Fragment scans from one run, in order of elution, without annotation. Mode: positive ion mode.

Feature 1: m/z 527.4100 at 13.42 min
mz[89.064]=74 | mz[121.098]=49 | mz[134.094]=99 | mz[177.109]=53 | mz[177.115]=47 | mz[282.183]=36 | mz[318.232]=42 | mz[328.213]=42 | mz[341.189]=67 | mz[411.352]=40 | mz[482.291]=51 | mz[487.202]=43 | mz[500.293]=100 | mz[500.303]=38

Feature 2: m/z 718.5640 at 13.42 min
mz[255.304]=2 | mz[277.140]=2 | mz[285.303]=2 | mz[538.421]=2 | mz[538.522]=100 | mz[539.522]=19 | mz[539.545]=12 | mz[556.521]=33 | mz[556.543]=29 | mz[557.537]=18 | mz[557.560]=4 | mz[619.332]=2 | mz[682.687]=2 | mz[718.556]=6

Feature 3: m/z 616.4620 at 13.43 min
mz[95.085]=4 | mz[140.058]=4 | mz[202.107]=5 | mz[255.184]=8 | mz[327.254]=100 | mz[328.255]=11 | mz[335.120]=7 | mz[338.238]=6 | mz[437.019]=4 | mz[453.394]=4 | mz[505.284]=6 | mz[581.590]=4 | mz[598.367]=5 | mz[598.433]=7

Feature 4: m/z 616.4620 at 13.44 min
mz[129.054]=6 | mz[186.142]=7 | mz[247.152]=5 | mz[279.069]=7 | mz[319.188]=7 | mz[327.254]=100 | mz[327.942]=6 | mz[328.257]=6 | mz[420.112]=6 | mz[440.742]=10 | mz[453.394]=6 | mz[487.940]=7 | mz[565.352]=6 | mz[575.383]=7

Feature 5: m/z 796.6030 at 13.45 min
mz[227.202]=100 | mz[228.205]=15 | mz[271.232]=4 | mz[291.236]=5 | mz[359.291]=6 | mz[411.297]=3 | mz[456.323]=4 | mz[506.251]=3 | mz[601.391]=3 | mz[668.405]=3 | mz[668.886]=3 | mz[711.254]=4 | mz[768.502]=3 | mz[769.499]=7

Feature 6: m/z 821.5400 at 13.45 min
mz[250.150]=2 | mz[356.082]=3 | mz[422.234]=3 | mz[435.314]=2 | mz[535.340]=3 | mz[633.485]=2 | mz[634.516]=3 | mz[740.916]=4 | mz[741.660]=4 | mz[759.642]=4 | mz[775.537]=4 | mz[793.872]=3 | mz[821.539]=100

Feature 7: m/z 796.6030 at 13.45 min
mz[227.201]=100 | mz[228.204]=7 | mz[232.159]=3 | mz[254.886]=3 | mz[334.324]=3 | mz[407.299]=3 | mz[461.290]=4 | mz[492.306]=3 | mz[515.952]=3 | mz[524.652]=3 | mz[569.135]=3 | mz[631.479]=3 | mz[760.102]=3 | mz[796.612]=98

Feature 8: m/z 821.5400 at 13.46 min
mz[252.239]=2 | mz[265.103]=2 | mz[372.197]=3 | mz[505.096]=2 | mz[509.287]=3 | mz[515.483]=3 | mz[519.408]=4 | mz[564.462]=3 | mz[594.276]=3 | mz[611.053]=3 | mz[698.949]=3 | mz[754.398]=2 | mz[805.393]=2 | mz[821.545]=100

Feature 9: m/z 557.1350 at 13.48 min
mz[89.056]=31 | mz[101.073]=58 | mz[186.081]=31 | mz[216.080]=38 | mz[219.112]=64 | mz[254.197]=33 | mz[267.181]=100 | mz[279.093]=80 | mz[301.081]=50 | mz[302.159]=45 | mz[372.251]=61 | mz[415.244]=33 | mz[421.168]=53 | mz[481.159]=34

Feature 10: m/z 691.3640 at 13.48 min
mz[175.135]=3 | mz[210.151]=3 | mz[229.162]=3 | mz[235.075]=3 | mz[311.295]=6 | mz[473.155]=3 | mz[493.362]=8 | mz[515.219]=6 | mz[519.369]=5 | mz[679.576]=3 | mz[691.369]=100

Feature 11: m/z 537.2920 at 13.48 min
mz[71.091]=6 | mz[111.116]=8 | mz[318.290]=8 | mz[327.071]=25 | mz[337.359]=8 | mz[351.141]=7 | mz[397.163]=91 | mz[398.171]=10 | mz[456.860]=9 | mz[458.408]=6 | mz[467.240]=100 | mz[467.269]=8 | mz[468.226]=31 | mz[468.245]=23

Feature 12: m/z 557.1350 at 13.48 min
mz[134.087]=25 | mz[177.118]=100 | mz[209.032]=21 | mz[224.085]=27 | mz[262.125]=21 | mz[278.168]=24 | mz[279.101]=75 | mz[303.333]=39 | mz[308.092]=26 | mz[327.207]=58 | mz[342.015]=24 | mz[349.074]=23 | mz[365.987]=37 | mz[539.441]=40

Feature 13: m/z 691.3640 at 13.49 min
mz[175.142]=6 | mz[429.100]=4 | mz[436.302]=4 | mz[463.360]=4 | mz[539.276]=4 | mz[563.363]=5 | mz[573.488]=4 | mz[609.225]=5 | mz[629.501]=14 | mz[650.463]=4 | mz[673.465]=5 | mz[691.366]=100

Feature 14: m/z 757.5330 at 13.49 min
mz[167.145]=2 | mz[209.136]=2 | mz[231.163]=2 | mz[270.185]=3 | mz[429.089]=2 | mz[515.240]=3 | mz[605.570]=3 | mz[633.454]=2 | mz[642.495]=2 | mz[677.486]=2 | mz[717.472]=3 | mz[730.981]=2 | mz[749.222]=2 | mz[757.542]=100

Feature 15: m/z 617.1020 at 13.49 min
mz[107.088]=45 | mz[211.037]=100 | mz[258.996]=55 | mz[316.120]=41 | mz[321.237]=39 | mz[334.118]=39 | mz[377.775]=39 | mz[393.253]=61 | mz[491.401]=39 | mz[500.436]=43 | mz[529.038]=59 | mz[547.427]=43 | mz[549.641]=55 | mz[590.411]=55

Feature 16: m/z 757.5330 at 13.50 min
mz[343.121]=1 | mz[427.281]=1 | mz[439.360]=3 | mz[510.367]=1 | mz[591.404]=2 | mz[601.314]=1 | mz[635.452]=1 | mz[662.519]=2 | mz[686.495]=1 | mz[698.672]=1 | mz[757.541]=100

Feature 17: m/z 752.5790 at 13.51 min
mz[117.093]=4 | mz[227.168]=5 | mz[227.201]=100 | mz[228.171]=2 | mz[228.201]=4 | mz[228.214]=11 | mz[243.154]=2 | mz[283.265]=3 | mz[359.297]=3 | mz[394.238]=2 | mz[450.265]=2 | mz[693.535]=3 | mz[711.430]=2 | mz[752.572]=15

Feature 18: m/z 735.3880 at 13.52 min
mz[99.100]=4 | mz[149.102]=5 | mz[151.086]=4 | mz[207.108]=4 | mz[227.191]=4 | mz[293.323]=5 | mz[296.266]=4 | mz[392.337]=4 | mz[432.299]=4 | mz[438.653]=4 | mz[466.791]=7 | mz[529.419]=4 | mz[676.567]=4 | mz[735.395]=100

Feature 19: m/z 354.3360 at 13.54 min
mz[67.055]=51 | mz[83.089]=63 | mz[95.081]=49 | mz[102.092]=66 | mz[116.106]=100 | mz[144.140]=49 | mz[157.090]=78 | mz[158.161]=81 | mz[163.112]=59 | mz[164.867]=49 | mz[190.135]=49 | mz[193.090]=61 | mz[250.963]=83 | mz[267.016]=95

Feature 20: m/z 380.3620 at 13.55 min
mz[79.053]=5 | mz[79.058]=4 | mz[111.112]=4 | mz[113.056]=4 | mz[213.040]=4 | mz[220.132]=8 | mz[241.205]=7 | mz[298.308]=100 | mz[298.330]=8 | mz[299.305]=15 | mz[299.316]=31 | mz[310.325]=11 | mz[334.242]=6 | mz[340.368]=5

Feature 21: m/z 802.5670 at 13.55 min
mz[95.091]=67 | mz[185.089]=69 | mz[219.174]=38 | mz[220.171]=92 | mz[299.271]=42 | mz[376.969]=42 | mz[413.225]=46 | mz[468.312]=46 | mz[677.480]=50 | mz[718.950]=40 | mz[729.629]=100 | mz[762.967]=38 | mz[772.564]=48 | mz[796.510]=52

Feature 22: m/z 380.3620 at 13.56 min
mz[97.102]=5 | mz[125.023]=4 | mz[162.057]=4 | mz[200.202]=5 | mz[200.212]=5 | mz[298.307]=100 | mz[298.318]=57 | mz[298.330]=24 | mz[299.306]=6 | mz[299.319]=14 | mz[307.116]=5 | mz[311.177]=5 | mz[317.940]=4 | mz[340.364]=7

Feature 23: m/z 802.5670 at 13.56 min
mz[219.176]=19 | mz[267.107]=8 | mz[323.095]=4 | mz[383.211]=12 | mz[420.308]=6 | mz[453.102]=4 | mz[512.354]=4 | mz[603.272]=4 | mz[802.577]=100

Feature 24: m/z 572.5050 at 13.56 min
mz[147.094]=12 | mz[154.062]=8 | mz[282.272]=30 | mz[282.284]=31 | mz[283.281]=12 | mz[300.277]=18 | mz[300.299]=37 | mz[311.276]=9 | mz[346.276]=23 | mz[536.534]=21 | mz[554.517]=100 | mz[554.559]=14 | mz[555.522]=34 | mz[555.540]=12

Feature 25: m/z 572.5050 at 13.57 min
mz[129.103]=7 | mz[252.279]=13 | mz[256.171]=8 | mz[264.274]=70 | mz[265.256]=21 | mz[282.269]=13 | mz[282.283]=54 | mz[300.291]=18 | mz[301.300]=8 | mz[344.285]=7 | mz[508.510]=8 | mz[554.519]=100 | mz[555.520]=12 | mz[555.547]=7

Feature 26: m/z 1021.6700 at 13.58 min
mz[135.061]=55 | mz[357.122]=88 | mz[413.120]=79 | mz[585.301]=61 | mz[627.102]=82 | mz[635.062]=79 | mz[713.199]=67 | mz[869.141]=97 | mz[940.911]=55 | mz[949.303]=100 | mz[980.461]=82 | mz[1003.041]=55

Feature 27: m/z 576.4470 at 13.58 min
mz[97.102]=17 | mz[105.002]=100 | mz[105.008]=25 | mz[111.117]=14 | mz[123.018]=27 | mz[215.035]=9 | mz[280.272]=20 | mz[291.199]=12 | mz[297.258]=8 | mz[345.210]=52 | mz[347.255]=14 | mz[416.321]=9 | mz[531.410]=22 | mz[532.425]=10

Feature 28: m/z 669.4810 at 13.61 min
mz[123.114]=78 | mz[145.099]=56 | mz[180.103]=69 | mz[234.145]=63 | mz[371.109]=63 | mz[383.121]=81 | mz[385.228]=63 | mz[452.129]=94 | mz[493.755]=63 | mz[539.958]=66 | mz[606.559]=59 | mz[652.452]=100

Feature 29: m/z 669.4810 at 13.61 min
mz[115.080]=4 | mz[405.329]=3 | mz[411.366]=3 | mz[459.319]=3 | mz[594.351]=3 | mz[609.994]=3 | mz[623.373]=4 | mz[669.491]=100

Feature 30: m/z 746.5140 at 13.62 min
mz[74.097]=29 | mz[101.060]=25 | mz[155.105]=26 | mz[177.119]=52 | mz[233.067]=26 | mz[278.188]=100 | mz[283.264]=31 | mz[292.222]=31 | mz[421.394]=34 | mz[546.112]=27 | mz[547.325]=55 | mz[559.434]=31 | mz[601.313]=48 | mz[719.493]=35

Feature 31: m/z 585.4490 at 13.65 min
mz[131.067]=47 | mz[145.101]=41 | mz[178.114]=37 | mz[265.274]=100 | mz[346.315]=41 | mz[371.221]=41 | mz[371.233]=94 | mz[397.355]=59 | mz[420.198]=39 | mz[503.395]=45 | mz[549.388]=37

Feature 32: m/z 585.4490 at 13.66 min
mz[89.066]=42 | mz[133.090]=100 | mz[200.236]=31 | mz[327.205]=29 | mz[371.210]=29 | mz[372.234]=34 | mz[397.351]=58 | mz[414.145]=29 | mz[425.163]=45 | mz[431.223]=45 | mz[444.155]=37 | mz[459.295]=31 | mz[531.508]=29 | mz[568.309]=66

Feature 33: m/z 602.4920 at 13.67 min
mz[258.145]=47 | mz[302.098]=92 | mz[313.191]=38 | mz[320.250]=57 | mz[379.067]=43 | mz[409.378]=55 | mz[421.346]=38 | mz[441.299]=43 | mz[445.374]=100 | mz[447.352]=60 | mz[544.577]=70 | mz[584.457]=57 | mz[592.133]=45

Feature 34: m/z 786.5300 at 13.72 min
mz[83.059]=7 | mz[122.097]=7 | mz[124.092]=15 | mz[140.109]=14 | mz[175.134]=8 | mz[221.051]=10 | mz[221.080]=9 | mz[295.299]=9 | mz[416.264]=8 | mz[474.303]=8 | mz[504.293]=14 | mz[553.409]=11 | mz[668.529]=8 | mz[786.528]=100

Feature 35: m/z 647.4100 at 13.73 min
mz[295.216]=100 | mz[485.348]=56 | mz[507.335]=67 | mz[547.415]=67 | mz[556.567]=50 | mz[602.539]=56 | mz[621.409]=53 | mz[629.469]=78

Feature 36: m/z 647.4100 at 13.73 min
mz[133.089]=12 | mz[139.049]=10 | mz[175.130]=11 | mz[232.143]=8 | mz[250.253]=8 | mz[286.214]=9 | mz[410.415]=8 | mz[421.299]=8 | mz[486.338]=9 | mz[490.425]=9 | mz[512.735]=13 | mz[612.445]=12 | mz[632.273]=14 | mz[647.407]=100

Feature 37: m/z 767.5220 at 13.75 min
mz[155.111]=33 | mz[163.146]=34 | mz[201.159]=41 | mz[215.141]=36 | mz[222.057]=71 | mz[258.161]=41 | mz[324.237]=45 | mz[365.311]=36 | mz[497.350]=43 | mz[505.524]=55 | mz[536.305]=34 | mz[568.936]=43 | mz[610.392]=100 | mz[687.666]=36

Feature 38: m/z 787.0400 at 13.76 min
mz[121.097]=5 | mz[147.047]=5 | mz[297.130]=5 | mz[366.956]=6 | mz[439.360]=5 | mz[443.217]=7 | mz[495.283]=5 | mz[590.554]=5 | mz[614.427]=6 | mz[687.463]=5 | mz[787.049]=100

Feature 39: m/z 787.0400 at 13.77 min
mz[103.078]=4 | mz[147.065]=4 | mz[227.209]=13 | mz[247.103]=4 | mz[251.128]=5 | mz[401.297]=7 | mz[513.430]=5 | mz[541.961]=8 | mz[552.334]=4 | mz[619.437]=10 | mz[686.382]=5 | mz[731.456]=6 | mz[746.471]=5 | mz[787.039]=100

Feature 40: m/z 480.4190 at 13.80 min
mz[101.066]=3 | mz[111.047]=15 | mz[111.054]=14 | mz[128.070]=6 | mz[128.076]=10 | mz[129.050]=3 | mz[129.070]=4 | mz[129.082]=4 | mz[182.156]=22 | mz[210.150]=100 | mz[211.156]=7 | mz[267.192]=3 | mz[291.116]=3 | mz[367.886]=3

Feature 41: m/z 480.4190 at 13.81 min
mz[83.070]=7 | mz[89.062]=11 | mz[100.078]=14 | mz[111.042]=7 | mz[128.072]=58 | mz[129.053]=6 | mz[137.049]=8 | mz[182.166]=8 | mz[210.151]=100 | mz[211.151]=17 | mz[241.119]=4 | mz[401.163]=5 | mz[413.232]=6 | mz[441.307]=8

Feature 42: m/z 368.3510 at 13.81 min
mz[95.086]=31 | mz[102.090]=36 | mz[125.100]=33 | mz[127.075]=34 | mz[135.114]=31 | mz[137.072]=97 | mz[166.109]=31 | mz[180.165]=71 | mz[201.062]=66 | mz[207.115]=67 | mz[208.105]=38 | mz[256.270]=100 | mz[326.985]=86 | mz[332.200]=53

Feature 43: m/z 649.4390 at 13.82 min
mz[151.083]=67 | mz[273.163]=67 | mz[363.205]=70 | mz[366.171]=100 | mz[425.916]=70 | mz[427.315]=70 | mz[450.294]=70 | mz[464.215]=78 | mz[473.027]=67 | mz[503.378]=74 | mz[632.334]=89

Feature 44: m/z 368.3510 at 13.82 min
mz[88.073]=47 | mz[111.079]=67 | mz[116.105]=47 | mz[135.077]=51 | mz[167.105]=49 | mz[185.131]=47 | mz[215.982]=63 | mz[228.230]=58 | mz[265.109]=49 | mz[268.000]=79 | mz[312.339]=88 | mz[323.191]=77 | mz[326.976]=100 | mz[360.103]=49

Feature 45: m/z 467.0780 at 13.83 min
mz[83.086]=49 | mz[107.086]=28 | mz[111.040]=32 | mz[129.056]=25 | mz[133.091]=100 | mz[177.114]=74 | mz[210.186]=29 | mz[215.174]=26 | mz[240.078]=30 | mz[265.169]=34 | mz[427.338]=31 | mz[450.212]=41 | mz[450.363]=26 | mz[458.448]=43

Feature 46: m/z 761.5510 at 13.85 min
mz[141.087]=5 | mz[253.180]=5 | mz[279.258]=5 | mz[358.067]=6 | mz[385.275]=6 | mz[548.333]=6 | mz[672.967]=6 | mz[679.650]=5 | mz[734.424]=5 | mz[761.559]=100

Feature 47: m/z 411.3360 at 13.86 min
mz[71.086]=46 | mz[81.069]=89 | mz[107.086]=87 | mz[111.126]=54 | mz[131.084]=36 | mz[163.151]=100 | mz[203.180]=37 | mz[241.191]=41 | mz[284.173]=70 | mz[327.262]=39 | mz[330.852]=39 | mz[343.243]=48 | mz[371.171]=41 | mz[373.333]=39

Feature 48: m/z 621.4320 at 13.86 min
mz[291.172]=32 | mz[353.267]=44 | mz[386.241]=42 | mz[392.162]=37 | mz[409.324]=39 | mz[458.108]=33 | mz[487.320]=32 | mz[513.999]=33 | mz[541.250]=32 | mz[567.335]=42 | mz[604.577]=39 | mz[618.864]=100

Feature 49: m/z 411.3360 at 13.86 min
mz[81.070]=44 | mz[109.103]=48 | mz[111.121]=54 | mz[127.078]=52 | mz[137.136]=54 | mz[145.097]=100 | mz[157.104]=74 | mz[189.160]=62 | mz[197.132]=46 | mz[215.153]=60 | mz[233.225]=54 | mz[253.192]=64 | mz[255.228]=64 | mz[370.388]=46

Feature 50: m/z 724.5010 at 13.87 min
mz[319.172]=6 | mz[493.467]=7 | mz[567.319]=15 | mz[605.405]=8 | mz[623.388]=32 | mz[624.394]=16 | mz[625.992]=8 | mz[642.959]=6 | mz[661.424]=6 | mz[661.448]=25 | mz[679.454]=100 | mz[679.493]=14 | mz[680.450]=46 | mz[707.572]=23

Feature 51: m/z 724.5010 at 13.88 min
mz[391.375]=6 | mz[450.270]=4 | mz[504.111]=5 | mz[567.337]=15 | mz[568.324]=10 | mz[585.398]=4 | mz[605.392]=4 | mz[623.384]=26 | mz[624.403]=10 | mz[661.430]=20 | mz[679.449]=100 | mz[680.460]=77 | mz[706.732]=5 | mz[724.509]=34

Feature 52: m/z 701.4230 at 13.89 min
mz[89.062]=7 | mz[133.082]=4 | mz[157.156]=5 | mz[191.111]=5 | mz[283.058]=6 | mz[353.189]=6 | mz[395.372]=5 | mz[469.307]=6 | mz[503.325]=5 | mz[591.708]=7 | mz[608.405]=5 | mz[656.229]=14 | mz[657.483]=5 | mz[701.419]=100

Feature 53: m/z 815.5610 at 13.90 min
mz[440.227]=7 | mz[571.396]=7 | mz[629.447]=12 | mz[696.495]=6 | mz[763.778]=7 | mz[774.976]=11 | mz[815.559]=100

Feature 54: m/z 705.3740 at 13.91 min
mz[97.106]=13 | mz[133.085]=11 | mz[190.171]=12 | mz[263.087]=10 | mz[380.242]=30 | mz[465.299]=30 | mz[567.288]=10 | mz[607.575]=12 | mz[643.509]=21 | mz[663.441]=19 | mz[663.471]=39 | mz[669.346]=13 | mz[677.425]=11 | mz[705.371]=100

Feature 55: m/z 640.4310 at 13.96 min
mz[111.127]=100 | mz[133.086]=73 | mz[224.135]=53 | mz[344.719]=56 | mz[408.339]=62 | mz[471.350]=40 | mz[541.369]=47 | mz[621.499]=98 | mz[623.043]=58

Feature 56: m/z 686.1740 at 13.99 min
mz[223.058]=7 | mz[225.062]=7 | mz[266.995]=11 | mz[281.053]=26 | mz[293.215]=7 | mz[355.063]=32 | mz[355.074]=100 | mz[356.077]=17 | mz[357.070]=12 | mz[371.095]=40 | mz[371.109]=14 | mz[372.108]=23 | mz[523.483]=9 | mz[676.522]=8

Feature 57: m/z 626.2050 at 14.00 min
mz[113.114]=6 | mz[223.071]=10 | mz[281.051]=38 | mz[298.083]=6 | mz[341.032]=14 | mz[355.071]=100 | mz[371.112]=24 | mz[373.112]=8 | mz[427.303]=6 | mz[429.084]=14 | mz[430.090]=7 | mz[446.131]=7 | mz[478.017]=7 | mz[624.651]=6

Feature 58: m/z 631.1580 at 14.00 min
mz[109.106]=76 | mz[357.061]=72 | mz[357.080]=72 | mz[387.148]=100 | mz[540.272]=80

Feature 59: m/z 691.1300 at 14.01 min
mz[133.080]=2 | mz[270.994]=1 | mz[371.279]=1 | mz[397.356]=1 | mz[551.533]=3 | mz[608.973]=2 | mz[629.527]=2 | mz[663.417]=1 | mz[679.093]=2 | mz[687.386]=1 | mz[691.139]=100

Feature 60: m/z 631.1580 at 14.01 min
mz[109.106]=38 | mz[195.000]=20 | mz[201.168]=20 | mz[266.139]=43 | mz[307.246]=24 | mz[356.076]=35 | mz[433.332]=24 | mz[464.478]=100 | mz[477.061]=34 | mz[501.408]=30 | mz[548.944]=23 | mz[586.525]=20 | mz[603.316]=23

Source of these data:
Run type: blank
Study: CoverCrop RootExudates LCMS/MS DDA
Tags: cover crops
Accession: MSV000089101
